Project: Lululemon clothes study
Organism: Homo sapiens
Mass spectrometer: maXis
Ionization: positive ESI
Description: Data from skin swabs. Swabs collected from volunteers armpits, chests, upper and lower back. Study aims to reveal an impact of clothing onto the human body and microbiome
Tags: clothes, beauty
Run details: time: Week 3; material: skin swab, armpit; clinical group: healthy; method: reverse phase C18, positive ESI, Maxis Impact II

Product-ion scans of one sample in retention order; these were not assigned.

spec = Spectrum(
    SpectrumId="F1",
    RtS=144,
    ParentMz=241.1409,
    mass_to_charge=[111.0827, 143.0661, 143.1066, 154.0946, 155.1020, 156.1134, 163.1125, 166.0890, 177.0776, 180.2345, 182.0787, 197.0492, 199.0868, 200.0376, 205.1169, 207.0638, 207.1326, 222.1176, 224.1314, 225.0804, 225.1821, 229.0476],
    ab=[622, 666, 577, 733, 866, 600, 622, 577, 666, 755, 644, 688, 711, 733, 688, 999, 622, 822, 600, 777, 666, 666]
)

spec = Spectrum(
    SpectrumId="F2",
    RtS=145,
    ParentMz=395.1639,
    mass_to_charge=[139.0522, 151.0319, 165.0688, 175.1165, 193.0162, 197.0768, 209.0763, 210.0821, 216.0923, 237.0824, 238.0923, 286.1534, 305.0199, 309.0328, 317.0699, 322.1110, 322.1503, 334.1193, 375.0602, 379.1885, 388.1466, 393.1523],
    ab=[79, 69, 74, 79, 105, 69, 999, 79, 90, 74, 69, 79, 87, 87, 90, 95, 87, 90, 66, 84, 79, 76]
)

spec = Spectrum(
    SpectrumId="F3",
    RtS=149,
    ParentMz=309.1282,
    mass_to_charge=[93.0678, 94.0656, 117.0880, 123.0426, 137.0566, 152.9867, 160.0495, 166.0993, 171.0168, 176.1039, 181.0724, 181.1207, 231.1351, 247.0719, 249.1027, 251.1249, 260.1306, 267.1082, 289.0789, 291.1548, 307.1494, 309.1306],
    ab=[127, 106, 89, 110, 124, 106, 120, 86, 141, 89, 86, 124, 106, 110, 103, 93, 100, 89, 124, 89, 117, 999]
)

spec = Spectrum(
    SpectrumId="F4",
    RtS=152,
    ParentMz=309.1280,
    mass_to_charge=[107.0738, 121.0974, 125.0920, 149.0902, 151.0786, 153.0900, 174.0325, 185.0816, 187.1491, 201.0923, 213.0932, 216.0600, 225.0654, 231.1378, 253.0169, 265.1358, 271.0507, 272.1337, 275.1609, 289.1394, 302.1921, 309.1281],
    ab=[151, 119, 131, 127, 119, 123, 115, 123, 131, 115, 127, 131, 160, 135, 111, 160, 119, 135, 172, 123, 131, 999]
)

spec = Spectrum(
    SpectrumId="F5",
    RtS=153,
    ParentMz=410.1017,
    mass_to_charge=[95.1018, 97.0400, 130.0312, 130.0536, 139.0361, 162.0791, 171.1471, 177.0319, 204.0716, 232.0637, 235.0214, 237.0400, 237.1044, 261.1016, 264.0352, 278.1573, 298.0508, 307.0781, 308.0836, 330.6746, 392.1018, 410.1051],
    ab=[133, 154, 142, 225, 142, 142, 137, 999, 154, 466, 262, 142, 171, 137, 275, 504, 154, 366, 142, 183, 191, 953]
)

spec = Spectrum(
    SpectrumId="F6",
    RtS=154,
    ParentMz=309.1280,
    mass_to_charge=[109.0614, 121.1042, 131.9664, 141.0913, 153.1247, 163.1177, 165.0897, 177.1069, 191.1454, 193.1440, 205.0714, 211.1706, 219.1361, 239.1573, 243.1218, 245.1132, 262.0936, 274.1419, 290.1432, 291.1176, 293.1837, 309.1286],
    ab=[90, 102, 87, 90, 99, 93, 81, 78, 96, 84, 87, 102, 87, 93, 102, 90, 81, 108, 78, 96, 156, 999]
)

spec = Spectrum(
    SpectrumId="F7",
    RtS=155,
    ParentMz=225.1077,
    mass_to_charge=[93.0718, 99.0495, 123.0808, 125.0634, 125.1013, 133.0991, 143.1069, 147.1155, 149.0943, 153.0929, 155.1077, 159.9717, 162.1021, 173.1305, 178.0825, 179.1485, 185.0470, 188.1181, 207.1044, 209.1136, 209.1593, 225.1098],
    ab=[213, 231, 262, 195, 189, 171, 414, 116, 134, 134, 165, 158, 128, 146, 122, 165, 140, 122, 128, 299, 183, 999]
)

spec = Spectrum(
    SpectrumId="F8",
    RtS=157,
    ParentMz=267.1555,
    mass_to_charge=[113.0591, 120.0784, 121.0690, 151.0739, 160.9755, 167.1043, 180.0582, 185.1333, 187.1058, 189.0914, 191.1064, 202.1161, 203.1423, 213.1118, 231.0503, 231.1249, 232.1278, 245.0351, 249.1448, 250.1477, 251.1233, 267.1556],
    ab=[37, 38, 49, 42, 36, 59, 37, 36, 38, 49, 37, 41, 52, 97, 58, 126, 98, 42, 115, 37, 40, 999]
)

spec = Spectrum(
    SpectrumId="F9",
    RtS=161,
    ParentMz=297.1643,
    mass_to_charge=[95.0882, 97.0617, 99.0851, 137.0940, 141.0961, 149.0979, 155.1075, 165.0898, 165.1128, 175.0827, 175.1249, 176.0855, 177.1309, 190.0732, 193.1358, 194.0807, 207.0985, 211.0723, 221.1513, 225.0898, 280.1593, 297.1671],
    ab=[188, 181, 282, 201, 194, 215, 241, 248, 261, 194, 201, 248, 194, 235, 201, 241, 221, 235, 241, 255, 188, 999]
)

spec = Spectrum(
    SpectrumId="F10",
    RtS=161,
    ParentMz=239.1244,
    mass_to_charge=[96.0539, 143.1092, 145.1030, 149.1003, 153.1297, 155.0728, 161.0940, 162.1020, 165.0814, 168.1023, 170.0911, 196.1001, 199.1151, 202.1362, 220.1058, 221.0818, 221.1144, 221.1559, 223.0967, 223.1371, 230.1131, 239.1253],
    ab=[204, 278, 222, 259, 231, 268, 222, 314, 231, 240, 250, 231, 342, 240, 453, 259, 296, 250, 231, 204, 684, 999]
)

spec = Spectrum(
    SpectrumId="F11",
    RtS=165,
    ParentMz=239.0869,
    mass_to_charge=[93.0678, 105.0334, 109.0697, 114.0885, 117.0924, 130.0653, 133.0944, 138.0985, 161.0944, 165.0897, 175.1539, 190.1034, 202.1021, 203.1425, 205.1143, 220.0687, 221.0832, 221.1165, 221.1483, 222.1237, 234.1028, 239.0866],
    ab=[223, 215, 223, 206, 305, 272, 289, 272, 215, 239, 198, 190, 190, 157, 182, 190, 190, 190, 264, 215, 190, 999]
)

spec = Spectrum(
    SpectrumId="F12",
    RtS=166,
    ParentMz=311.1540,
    mass_to_charge=[122.0679, 123.0556, 127.0373, 151.0389, 158.9954, 165.0996, 170.1011, 170.1375, 210.0777, 219.0060, 237.0917, 257.1836, 267.1663, 271.0244, 290.0884, 293.1414, 293.2139, 294.1387, 295.0804, 299.0603, 309.1307, 311.1498],
    ab=[143, 138, 134, 281, 129, 124, 110, 115, 157, 152, 120, 120, 115, 129, 129, 115, 157, 166, 198, 138, 166, 999]
)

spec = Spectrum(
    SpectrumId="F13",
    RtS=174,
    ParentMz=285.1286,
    mass_to_charge=[109.0657, 113.0601, 127.0736, 133.0647, 135.0823, 149.0980, 166.9992, 167.0738, 178.1105, 209.1529, 213.0475, 221.1013, 227.1744, 233.1078, 241.0771, 249.1176, 249.1497, 251.1333, 251.1743, 267.1571, 272.0558, 285.1299],
    ab=[67, 100, 49, 48, 46, 53, 46, 55, 51, 51, 58, 46, 48, 46, 49, 49, 48, 48, 48, 76, 48, 999]
)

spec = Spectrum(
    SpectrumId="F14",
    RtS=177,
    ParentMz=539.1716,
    mass_to_charge=[137.0590, 181.0485, 207.1672, 219.0992, 227.1590, 231.0959, 233.0753, 237.0799, 237.1167, 253.1441, 267.1591, 295.1538, 303.1108, 318.0999, 327.1575, 337.1082, 344.1060, 354.1114, 375.1431, 389.1409, 397.1328, 489.6912],
    ab=[268, 382, 244, 227, 227, 235, 244, 252, 268, 260, 999, 455, 292, 244, 252, 260, 244, 244, 244, 252, 235, 284]
)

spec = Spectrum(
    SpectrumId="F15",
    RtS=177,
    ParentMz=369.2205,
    mass_to_charge=[133.0989, 151.0372, 155.1025, 159.0610, 182.1057, 189.1326, 209.1439, 223.0269, 257.1458, 273.1444, 281.0800, 283.0700, 303.1385, 305.1390, 313.1397, 325.1248, 336.0450, 349.1987, 351.2205, 351.2578, 367.1431, 369.2225],
    ab=[141, 122, 117, 155, 136, 122, 141, 136, 117, 164, 122, 117, 113, 136, 113, 113, 188, 122, 122, 145, 131, 999]
)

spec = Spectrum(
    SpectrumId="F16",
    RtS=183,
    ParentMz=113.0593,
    mass_to_charge=[113.0601],
    ab=[999]
)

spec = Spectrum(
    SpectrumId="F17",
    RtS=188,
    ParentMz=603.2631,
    mass_to_charge=[109.0615, 152.0400, 167.0514, 175.0723, 178.0784, 185.0732, 186.0859, 219.1038, 246.1371, 253.1474, 265.1070, 303.0556, 307.1456, 330.1146, 357.1311, 413.1947, 415.1664, 416.1745, 441.1499, 508.1420, 553.2990, 575.3054],
    ab=[235, 250, 235, 235, 288, 257, 250, 265, 235, 242, 356, 235, 348, 484, 348, 280, 999, 318, 295, 242, 242, 242]
)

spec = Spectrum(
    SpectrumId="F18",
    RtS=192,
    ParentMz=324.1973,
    mass_to_charge=[95.0862, 113.0606, 114.0600, 125.1033, 129.0701, 161.0892, 169.1055, 181.0469, 196.0888, 209.1208, 209.1496, 262.1967, 263.1189, 271.1265, 276.0510, 288.1147, 290.1770, 291.1718, 305.1312, 307.1782, 308.1940, 313.6861],
    ab=[333, 999, 280, 254, 254, 280, 263, 263, 237, 280, 289, 307, 245, 245, 315, 280, 245, 254, 263, 885, 254, 368]
)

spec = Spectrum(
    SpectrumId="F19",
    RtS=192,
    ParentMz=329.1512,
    mass_to_charge=[105.0701, 109.1009, 113.0601, 130.0471, 137.0753, 159.0685, 167.1379, 169.0493, 179.1189, 181.1154, 209.0863, 209.1132, 211.0777, 212.0775, 219.1420, 232.1384, 291.1515, 293.1700, 293.1973, 295.1888, 309.2026, 329.1550],
    ab=[115, 102, 158, 102, 115, 122, 105, 128, 128, 115, 105, 95, 194, 108, 95, 158, 102, 115, 151, 115, 181, 999]
)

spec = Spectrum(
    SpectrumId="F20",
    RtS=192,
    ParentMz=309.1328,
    mass_to_charge=[95.0843, 125.0989, 127.1160, 133.0805, 150.0623, 151.1204, 189.0942, 199.1431, 209.1183, 215.0925, 273.1261, 274.0627, 274.1880, 275.2112, 290.1411, 291.0747, 291.1335, 292.1380, 293.1252, 293.2041, 307.1495, 309.1331],
    ab=[95, 97, 100, 100, 111, 84, 86, 78, 78, 84, 119, 84, 81, 89, 84, 103, 707, 81, 78, 81, 78, 999]
)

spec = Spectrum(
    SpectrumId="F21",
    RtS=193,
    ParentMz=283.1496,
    mass_to_charge=[91.0558, 123.0426, 124.0475, 127.1126, 143.0877, 147.1129, 153.0927, 177.0751, 177.1175, 189.1307, 193.1606, 207.1041, 216.0955, 240.0838, 249.1535, 258.0982, 264.1611, 265.1783, 267.1505, 267.1928, 279.0636, 283.1482],
    ab=[205, 188, 194, 154, 183, 137, 143, 177, 188, 148, 205, 177, 166, 143, 394, 177, 188, 154, 171, 154, 148, 999]
)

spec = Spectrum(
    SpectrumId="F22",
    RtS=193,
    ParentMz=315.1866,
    mass_to_charge=[102.0768, 105.0708, 107.0488, 108.0520, 109.0406, 109.0997, 127.1093, 129.0660, 130.0513, 133.0649, 143.1044, 149.0594, 169.1220, 177.0905, 191.1072, 192.1201, 218.0790, 279.1467, 297.1495, 298.1703, 299.1504, 315.1895],
    ab=[106, 114, 999, 139, 99, 92, 131, 359, 262, 613, 124, 554, 94, 168, 280, 96, 92, 104, 208, 106, 109, 668]
)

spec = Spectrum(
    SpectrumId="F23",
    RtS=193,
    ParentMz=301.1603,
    mass_to_charge=[95.0474, 97.0636, 113.0994, 130.0539, 137.0287, 137.0625, 153.1288, 165.0892, 181.0457, 183.9674, 191.0926, 197.9533, 212.0860, 223.0655, 223.1339, 237.1780, 241.1385, 246.1275, 266.1814, 278.0498, 283.1571, 301.1644],
    ab=[349, 227, 244, 252, 227, 284, 260, 227, 219, 219, 227, 227, 268, 219, 268, 252, 235, 325, 260, 252, 227, 999]
)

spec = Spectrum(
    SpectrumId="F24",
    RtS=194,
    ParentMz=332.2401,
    mass_to_charge=[85.0295, 107.0864, 111.1216, 115.0734, 127.1183, 130.0404, 135.1161, 148.0492, 149.0586, 153.1185, 154.1119, 167.0685, 171.1337, 178.9884, 182.1057, 191.1042, 236.0569, 245.1195, 255.1543, 260.1018, 281.1935, 332.2411],
    ab=[157, 82, 55, 61, 68, 59, 102, 76, 64, 74, 64, 57, 55, 76, 61, 59, 63, 57, 150, 72, 59, 999]
)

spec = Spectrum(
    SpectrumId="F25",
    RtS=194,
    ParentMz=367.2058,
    mass_to_charge=[100.0747, 101.0793, 107.0926, 123.0561, 128.0654, 134.0680, 143.0687, 149.0954, 183.1521, 207.0638, 250.1367, 253.1421, 267.1539, 269.0745, 269.1464, 272.1343, 303.1976, 316.0716, 317.1701, 349.2057, 365.1949, 367.2099],
    ab=[106, 136, 110, 114, 117, 114, 106, 110, 220, 102, 110, 106, 136, 110, 132, 117, 106, 114, 125, 151, 227, 999]
)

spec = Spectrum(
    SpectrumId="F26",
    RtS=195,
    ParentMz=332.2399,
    mass_to_charge=[85.0298, 86.0379, 113.0596, 133.1024, 149.0589, 161.0918, 170.1092, 173.0438, 173.0831, 175.0959, 181.0243, 182.0546, 230.0697, 245.0888, 255.1588, 277.1708, 295.1891, 297.2247, 298.1696, 313.1498, 314.1025, 332.2418],
    ab=[75, 68, 96, 60, 107, 58, 62, 62, 66, 71, 66, 60, 158, 64, 62, 58, 58, 60, 77, 60, 88, 999]
)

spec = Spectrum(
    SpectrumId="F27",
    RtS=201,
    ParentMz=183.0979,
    mass_to_charge=[80.0235, 100.0449, 109.0261, 123.0803, 137.0988, 137.1314, 141.0915, 141.9586, 156.1345, 157.1431, 159.9641, 165.0942, 165.1283, 167.1072, 179.0179, 183.0985],
    ab=[330, 283, 226, 254, 188, 198, 575, 207, 999, 170, 273, 434, 245, 405, 207, 952]
)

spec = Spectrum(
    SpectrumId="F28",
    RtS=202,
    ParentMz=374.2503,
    mass_to_charge=[85.0287, 99.0791, 111.0461, 145.0502, 151.0520, 165.0872, 167.0665, 167.1020, 171.1056, 171.1385, 176.1199, 199.0815, 218.1645, 242.1418, 243.1220, 251.1236, 260.1469, 317.0780, 339.1796, 341.2345, 348.0927, 374.2535],
    ab=[131, 76, 136, 76, 99, 74, 120, 101, 92, 122, 120, 87, 83, 85, 108, 92, 94, 76, 129, 76, 81, 999]
)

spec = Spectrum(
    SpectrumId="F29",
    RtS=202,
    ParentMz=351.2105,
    mass_to_charge=[105.0723, 107.0534, 165.0872, 167.0762, 173.0893, 190.8923, 236.0999, 239.1390, 241.0398, 249.1582, 251.1646, 252.1250, 273.0945, 279.1270, 288.1319, 291.0294, 294.1395, 326.0269, 333.2063, 349.0929, 349.1966, 351.2142],
    ab=[37, 36, 44, 43, 52, 40, 40, 40, 46, 36, 52, 39, 46, 44, 40, 37, 36, 36, 76, 37, 59, 999]
)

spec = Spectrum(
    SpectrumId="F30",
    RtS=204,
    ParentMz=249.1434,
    mass_to_charge=[133.0689, 165.0870, 173.0515, 174.0931, 175.0878, 188.0549, 189.0503, 205.0798, 227.0898, 228.1233, 229.0748, 230.1309, 233.1528, 234.1269, 249.1430],
    ab=[50, 84, 106, 62, 146, 68, 59, 72, 112, 62, 53, 100, 81, 59, 999]
)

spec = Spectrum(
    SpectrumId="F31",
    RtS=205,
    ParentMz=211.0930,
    mass_to_charge=[105.0328, 106.0400, 107.0493, 123.0405, 133.1036, 135.0775, 149.0620, 150.0634, 150.0812, 153.0903, 161.0767, 190.0842, 192.0607, 192.1104, 193.1227, 195.1225, 201.1069, 211.0960],
    ab=[263, 160, 154, 103, 131, 160, 422, 131, 154, 200, 200, 234, 160, 160, 360, 80, 194, 999]
)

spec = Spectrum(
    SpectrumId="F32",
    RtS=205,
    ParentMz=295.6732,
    mass_to_charge=[94.0734, 119.0847, 127.0398, 130.0517, 141.9680, 144.0948, 153.0928, 161.0969, 162.0211, 162.1096, 167.1449, 185.0902, 189.1108, 190.1337, 211.0746, 218.1085, 225.0856, 241.0861, 279.1389, 280.1334, 294.1394, 294.1723],
    ab=[215, 235, 241, 208, 221, 188, 241, 194, 389, 261, 282, 215, 215, 255, 483, 228, 349, 208, 999, 309, 275, 194]
)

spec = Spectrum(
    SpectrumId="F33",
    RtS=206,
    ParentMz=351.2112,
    mass_to_charge=[125.0545, 133.0991, 177.0860, 189.1301, 193.1204, 198.1357, 211.1341, 233.1046, 235.1279, 239.1268, 245.0511, 251.1048, 261.1139, 263.1493, 269.1042, 273.0552, 317.1373, 324.6800, 333.1770, 333.2028, 349.1568, 351.2137],
    ab=[56, 72, 66, 54, 159, 66, 167, 62, 58, 60, 58, 60, 78, 66, 64, 78, 62, 62, 76, 155, 82, 999]
)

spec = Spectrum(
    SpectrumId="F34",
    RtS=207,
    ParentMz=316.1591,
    mass_to_charge=[123.0516, 125.0612, 130.0537, 132.0558, 149.0588, 161.1358, 177.0727, 199.0764, 211.0747, 212.0765, 223.0711, 225.0896, 227.1292, 237.0895, 238.0809, 238.1162, 255.0999, 279.1385, 280.1420, 297.1513, 298.1645, 299.1956],
    ab=[258, 159, 155, 146, 336, 146, 164, 245, 517, 237, 155, 224, 211, 263, 185, 155, 151, 999, 512, 504, 168, 267]
)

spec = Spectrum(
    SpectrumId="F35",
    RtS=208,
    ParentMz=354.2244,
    mass_to_charge=[123.1311, 125.0589, 136.0445, 147.1178, 165.1282, 184.0770, 193.1225, 199.0983, 207.1358, 211.1319, 247.1285, 279.1936, 298.1801, 306.1210, 314.0922, 317.1454, 323.0994, 327.0922, 335.1429, 337.1698, 352.1806, 354.2259],
    ab=[112, 120, 135, 123, 112, 123, 213, 112, 112, 288, 131, 168, 135, 135, 116, 157, 127, 127, 138, 195, 183, 999]
)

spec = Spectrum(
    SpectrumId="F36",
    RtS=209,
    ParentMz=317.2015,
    mass_to_charge=[107.0489, 109.0615, 129.0708, 133.0659, 135.0822, 136.0654, 145.1198, 147.0816, 161.0995, 162.0209, 172.0159, 188.1163, 209.1210, 227.1251, 232.1204, 263.1621, 281.1494, 283.1519, 284.1517, 299.0818, 299.1870, 301.2002],
    ab=[999, 83, 77, 166, 80, 85, 83, 155, 80, 80, 96, 91, 112, 134, 102, 88, 115, 286, 120, 77, 125, 91]
)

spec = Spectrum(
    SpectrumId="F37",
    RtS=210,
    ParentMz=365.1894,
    mass_to_charge=[100.0488, 101.0612, 109.1009, 145.0573, 158.0629, 183.0987, 184.0738, 185.0765, 195.0918, 203.1225, 215.1480, 237.1106, 247.1064, 251.1238, 258.1111, 269.1920, 307.1774, 309.1790, 328.1120, 345.1814, 363.1874, 365.1917],
    ab=[160, 125, 108, 122, 125, 97, 139, 108, 101, 101, 97, 101, 115, 101, 132, 136, 111, 104, 115, 191, 111, 999]
)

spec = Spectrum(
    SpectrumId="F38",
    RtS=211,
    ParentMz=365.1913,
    mass_to_charge=[99.0453, 104.1088, 126.1009, 140.1112, 151.0689, 183.1100, 190.0181, 217.1458, 220.1423, 221.0592, 227.0687, 228.1684, 237.1625, 250.0797, 259.0876, 267.0396, 271.1165, 317.2832, 350.2206, 363.1765, 363.2129, 365.1934],
    ab=[351, 202, 238, 190, 208, 202, 190, 196, 208, 184, 226, 214, 202, 196, 190, 208, 202, 220, 190, 256, 208, 999]
)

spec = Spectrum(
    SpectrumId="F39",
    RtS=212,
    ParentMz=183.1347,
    mass_to_charge=[85.0304, 95.0842, 96.0889, 97.0674, 97.9681, 100.0766, 105.0680, 109.1029, 110.1036, 113.0549, 125.0587, 126.0987, 142.0461, 147.0862, 148.9761, 155.1049, 156.1407, 165.0947, 165.1300, 167.0734, 173.1380, 183.1353],
    ab=[142, 130, 109, 117, 138, 71, 96, 146, 84, 125, 79, 176, 100, 79, 100, 130, 171, 88, 100, 84, 92, 999]
)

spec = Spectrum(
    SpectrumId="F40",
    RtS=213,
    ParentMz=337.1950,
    mass_to_charge=[95.0881, 109.1008, 141.1054, 158.1254, 162.0156, 165.0921, 173.0542, 184.0726, 196.1111, 205.0798, 209.1170, 225.1254, 239.1294, 245.1068, 255.1344, 259.1550, 296.1611, 319.2148, 321.1723, 322.1831, 322.2117, 335.1917],
    ab=[520, 479, 749, 645, 604, 562, 604, 479, 479, 520, 583, 562, 895, 624, 562, 999, 687, 645, 562, 500, 687, 500]
)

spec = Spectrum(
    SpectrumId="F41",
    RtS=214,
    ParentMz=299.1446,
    mass_to_charge=[95.0861, 99.0413, 102.0585, 105.0680, 109.1019, 115.0540, 124.0851, 129.0661, 147.1175, 182.0490, 189.0940, 207.1067, 209.1465, 214.1237, 224.0956, 235.0815, 247.1625, 258.0884, 269.1819, 281.1297, 281.1783, 299.1430],
    ab=[178, 161, 166, 161, 161, 224, 155, 270, 190, 166, 155, 207, 207, 178, 190, 207, 184, 172, 172, 190, 253, 999]
)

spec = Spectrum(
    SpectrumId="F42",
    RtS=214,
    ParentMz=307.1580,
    mass_to_charge=[93.0696, 113.0609, 114.0629, 126.0986, 145.0979, 147.1006, 151.1154, 162.0213, 165.0562, 165.1304, 182.0563, 185.1359, 193.1217, 223.1159, 247.0832, 251.1326, 265.0970, 271.1547, 273.0907, 289.1489, 291.1940, 307.1556],
    ab=[357, 464, 999, 416, 404, 380, 369, 820, 369, 357, 500, 464, 404, 452, 380, 369, 666, 488, 357, 404, 511, 785]
)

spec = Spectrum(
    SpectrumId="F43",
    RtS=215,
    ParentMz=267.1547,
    mass_to_charge=[96.0497, 105.0352, 129.0518, 137.0633, 137.0797, 139.1124, 144.1159, 151.0663, 157.1001, 167.1118, 168.0915, 174.0745, 177.0217, 192.0740, 209.1132, 225.1071, 225.1370, 233.1257, 249.1386, 250.1518, 251.1670, 267.1554],
    ab=[80, 96, 83, 96, 89, 112, 140, 89, 80, 86, 112, 109, 93, 99, 140, 115, 86, 83, 96, 83, 86, 999]
)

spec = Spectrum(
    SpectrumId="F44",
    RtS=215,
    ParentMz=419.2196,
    mass_to_charge=[162.0214, 185.0721, 205.1557, 209.1124, 211.0960, 211.1653, 217.1414, 223.1678, 224.1719, 241.1787, 245.1278, 253.1245, 261.1235, 265.1422, 267.0751, 287.1537, 326.1866, 330.1088, 369.1368, 385.2544, 403.2398, 419.2184],
    ab=[99, 94, 227, 123, 128, 196, 187, 239, 106, 281, 94, 87, 92, 87, 92, 116, 168, 165, 90, 97, 132, 999]
)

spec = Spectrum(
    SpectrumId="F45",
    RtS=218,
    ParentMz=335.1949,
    mass_to_charge=[107.0490, 116.0174, 140.9822, 150.0596, 157.1626, 162.0207, 169.1052, 194.0858, 207.0922, 215.1272, 251.1241, 279.1529, 299.1808, 314.0714, 316.2621, 317.1204, 318.1735, 320.1965, 326.1987, 330.0333, 333.1592, 333.1977],
    ab=[302, 252, 148, 148, 170, 758, 241, 159, 181, 165, 154, 165, 165, 165, 154, 346, 999, 165, 170, 181, 159, 187]
)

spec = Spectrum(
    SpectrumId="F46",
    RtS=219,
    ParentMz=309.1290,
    mass_to_charge=[127.0756, 131.0848, 171.0845, 175.1459, 177.1228, 181.1158, 183.1013, 189.0860, 197.1360, 207.0869, 211.1676, 223.1756, 241.1354, 258.1846, 272.0816, 275.1947, 283.1504, 293.1939, 297.1353, 307.1482, 307.1730, 309.1290],
    ab=[131, 168, 127, 139, 131, 127, 164, 176, 135, 131, 160, 123, 164, 131, 123, 131, 151, 160, 156, 184, 172, 999]
)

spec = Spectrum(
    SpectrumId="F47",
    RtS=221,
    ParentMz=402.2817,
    mass_to_charge=[85.0293, 95.0853, 99.0794, 108.0556, 121.1015, 135.1154, 137.1325, 145.0483, 149.1346, 163.1460, 164.1512, 177.1639, 179.1439, 181.1568, 197.1536, 221.1564, 245.1464, 307.1929, 385.2291, 400.2060, 400.2691, 402.2851],
    ab=[60, 34, 44, 21, 20, 16, 18, 55, 17, 39, 16, 16, 29, 14, 39, 19, 16, 14, 18, 21, 380, 999]
)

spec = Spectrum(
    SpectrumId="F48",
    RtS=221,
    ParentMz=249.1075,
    mass_to_charge=[111.0377, 123.1178, 179.1269, 186.0016, 189.1272, 193.0832, 200.0773, 203.0772, 207.0870, 216.0721, 229.9922, 249.1063],
    ab=[178, 153, 185, 210, 165, 121, 204, 204, 146, 83, 165, 999]
)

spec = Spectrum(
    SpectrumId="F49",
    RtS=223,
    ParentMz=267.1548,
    mass_to_charge=[76.0392, 93.0677, 105.0720, 135.0769, 143.1042, 153.0777, 155.1073, 162.0155, 162.0788, 167.1042, 173.1326, 177.1650, 189.1295, 205.1196, 221.1539, 223.0890, 230.1157, 231.1137, 249.1459, 257.1007, 265.1327, 267.1571],
    ab=[285, 311, 235, 294, 210, 227, 260, 277, 252, 260, 218, 227, 260, 311, 294, 302, 336, 285, 369, 252, 235, 999]
)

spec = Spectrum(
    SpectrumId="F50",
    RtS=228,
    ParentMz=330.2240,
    mass_to_charge=[113.0584, 123.0801, 127.1109, 130.0517, 137.0520, 149.0579, 162.1055, 162.1272, 164.0958, 174.0722, 175.1090, 184.0767, 209.1172, 236.1700, 237.1197, 271.1543, 293.1768, 295.1882, 300.0860, 315.2010, 328.2311, 330.2278],
    ab=[90, 131, 129, 87, 71, 106, 83, 74, 87, 69, 71, 150, 265, 81, 90, 104, 71, 143, 69, 71, 92, 999]
)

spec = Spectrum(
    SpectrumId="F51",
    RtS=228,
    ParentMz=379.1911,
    mass_to_charge=[91.0558, 97.0989, 107.0843, 119.0855, 153.0582, 157.0855, 157.1029, 161.1333, 175.1459, 181.1046, 185.1361, 203.1083, 210.1358, 215.1071, 225.1614, 234.1240, 255.0678, 281.2229, 295.1921, 342.1287, 377.2666, 379.1950],
    ab=[336, 248, 256, 272, 248, 400, 543, 368, 384, 392, 376, 256, 312, 248, 248, 272, 288, 767, 256, 264, 272, 999]
)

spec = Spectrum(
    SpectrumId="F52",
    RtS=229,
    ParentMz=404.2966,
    mass_to_charge=[83.0824, 111.0817, 139.1183, 145.0525, 151.0764, 157.0885, 175.0932, 179.1055, 181.1770, 195.0818, 213.1082, 223.1666, 227.1255, 229.1021, 231.1224, 242.0889, 301.0996, 369.1861, 369.2294, 387.1983, 402.2827, 404.2965],
    ab=[192, 423, 186, 271, 198, 181, 384, 203, 209, 260, 553, 243, 181, 181, 672, 203, 327, 350, 186, 378, 813, 999]
)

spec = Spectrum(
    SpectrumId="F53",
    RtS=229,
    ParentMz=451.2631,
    mass_to_charge=[107.0884, 121.1041, 157.0855, 163.0363, 172.1255, 184.0727, 189.1161, 248.0809, 251.1233, 263.1198, 277.1473, 291.1039, 333.1931, 335.1813, 345.1374, 360.2272, 399.1734, 433.1809, 448.2014, 449.2169, 449.2523, 451.2668],
    ab=[197, 192, 145, 145, 150, 141, 141, 164, 225, 141, 188, 141, 164, 211, 141, 145, 155, 155, 155, 281, 431, 999]
)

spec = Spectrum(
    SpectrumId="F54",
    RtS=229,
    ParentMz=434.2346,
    mass_to_charge=[95.0493, 123.0824, 141.0913, 144.1138, 167.0568, 181.0504, 183.0972, 187.1252, 213.1205, 214.1093, 231.1220, 233.0800, 246.0542, 248.1499, 249.1454, 279.0669, 283.1282, 294.0914, 377.2202, 381.2651, 399.1937, 401.2030],
    ab=[555, 555, 611, 592, 962, 832, 573, 573, 592, 611, 999, 629, 666, 648, 703, 666, 777, 573, 611, 611, 666, 888]
)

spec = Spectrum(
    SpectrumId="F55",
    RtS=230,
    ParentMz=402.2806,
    mass_to_charge=[99.0439, 125.0967, 143.0734, 171.1021, 179.0869, 205.0857, 213.1091, 223.1756, 227.1219, 231.1222, 245.1388, 248.0841, 253.8035, 257.1938, 282.1494, 284.1734, 322.1696, 365.1967, 369.1952, 387.1989, 387.2732, 402.2824],
    ab=[153, 267, 250, 307, 153, 145, 193, 145, 158, 250, 215, 153, 162, 149, 149, 162, 180, 267, 171, 280, 153, 999]
)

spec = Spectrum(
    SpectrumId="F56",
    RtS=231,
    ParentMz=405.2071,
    mass_to_charge=[143.0704, 148.0615, 169.0821, 189.1092, 203.1259, 207.0816, 213.1157, 217.1079, 227.1286, 228.1329, 231.1238, 243.1207, 244.1232, 245.0949, 245.1400, 356.1198, 369.1915, 385.2198, 386.2375, 387.2016, 388.2051, 388.2347],
    ab=[664, 263, 289, 493, 243, 243, 999, 828, 815, 296, 565, 335, 296, 256, 815, 256, 408, 289, 256, 644, 270, 296]
)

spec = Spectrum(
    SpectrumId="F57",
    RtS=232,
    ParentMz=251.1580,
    mass_to_charge=[89.0603, 93.0660, 110.0976, 147.0383, 149.0981, 153.0043, 157.0983, 159.1140, 163.0697, 183.0990, 187.1498, 191.1431, 193.0835, 206.0740, 210.0381, 215.1397, 225.0991, 229.1206, 233.0744, 233.1474, 233.1747, 251.1605],
    ab=[149, 157, 111, 80, 100, 103, 149, 149, 88, 96, 107, 122, 107, 77, 80, 96, 96, 115, 88, 73, 57, 999]
)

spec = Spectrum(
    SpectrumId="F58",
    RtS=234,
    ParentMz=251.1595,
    mass_to_charge=[105.0722, 124.0831, 133.0668, 151.1140, 155.1051, 170.1067, 172.1047, 175.1249, 176.1199, 190.0897, 197.1361, 206.1481, 211.1273, 215.1306, 218.0938, 227.0931, 233.1062, 233.1470, 235.1277, 237.1751, 244.0948, 251.1598],
    ab=[145, 97, 79, 151, 97, 88, 79, 82, 97, 116, 85, 72, 91, 82, 85, 94, 104, 97, 82, 79, 116, 999]
)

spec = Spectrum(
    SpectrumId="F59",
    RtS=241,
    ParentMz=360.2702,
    mass_to_charge=[85.0275, 91.0558, 105.0334, 113.1016, 132.0877, 135.0868, 137.0660, 144.0733, 162.0208, 163.1468, 176.0829, 181.1591, 199.1741, 213.0966, 219.1421, 249.0670, 250.0831, 264.0835, 323.2209, 326.2246, 327.2181, 360.2742],
    ab=[301, 156, 156, 206, 146, 156, 151, 151, 141, 291, 151, 166, 156, 171, 181, 146, 161, 146, 176, 161, 251, 999]
)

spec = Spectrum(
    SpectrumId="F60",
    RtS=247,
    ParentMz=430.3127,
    mass_to_charge=[85.0273, 93.0692, 109.0995, 137.0985, 144.1007, 146.0543, 171.0993, 173.1248, 189.1111, 190.1599, 191.1817, 193.1521, 227.1253, 243.1225, 245.1390, 246.1398, 342.2537, 413.2176, 414.2147, 428.2374, 428.3024, 430.3150],
    ab=[56, 115, 55, 73, 62, 65, 56, 45, 56, 46, 71, 65, 158, 53, 120, 57, 46, 112, 50, 148, 330, 999]
)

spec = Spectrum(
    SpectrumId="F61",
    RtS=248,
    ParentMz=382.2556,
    mass_to_charge=[95.0492, 99.0452, 99.0798, 127.1159, 144.0969, 159.1148, 161.1346, 173.0986, 173.1196, 180.1463, 189.1680, 194.1636, 203.1109, 205.1539, 209.1552, 221.1480, 237.1685, 307.1107, 315.1512, 333.1486, 345.2147, 382.2568],
    ab=[39, 43, 123, 40, 38, 35, 38, 39, 49, 40, 45, 35, 48, 36, 41, 45, 43, 40, 40, 35, 61, 999]
)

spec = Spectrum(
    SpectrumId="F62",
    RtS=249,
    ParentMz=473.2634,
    mass_to_charge=[99.0801, 125.0958, 128.1193, 161.1358, 162.0258, 163.1120, 179.0476, 183.1389, 189.1229, 227.1262, 241.1939, 259.2055, 260.2039, 261.1131, 277.2132, 289.1667, 295.2260, 296.2245, 352.2162, 392.1515, 456.2452, 473.2655],
    ab=[74, 81, 60, 130, 63, 81, 112, 68, 85, 63, 89, 86, 81, 105, 88, 79, 100, 74, 68, 73, 115, 999]
)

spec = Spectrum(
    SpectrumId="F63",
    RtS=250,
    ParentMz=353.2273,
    mass_to_charge=[93.0676, 101.0611, 138.1076, 158.0702, 159.1153, 165.0869, 167.1115, 170.0934, 179.1079, 209.1119, 211.0747, 221.1538, 249.0036, 253.1975, 255.2010, 293.1798, 301.1096, 305.2185, 333.0176, 339.6720, 351.1840, 353.2266],
    ab=[103, 117, 142, 99, 128, 113, 99, 99, 163, 99, 96, 99, 106, 99, 142, 103, 124, 103, 110, 99, 181, 999]
)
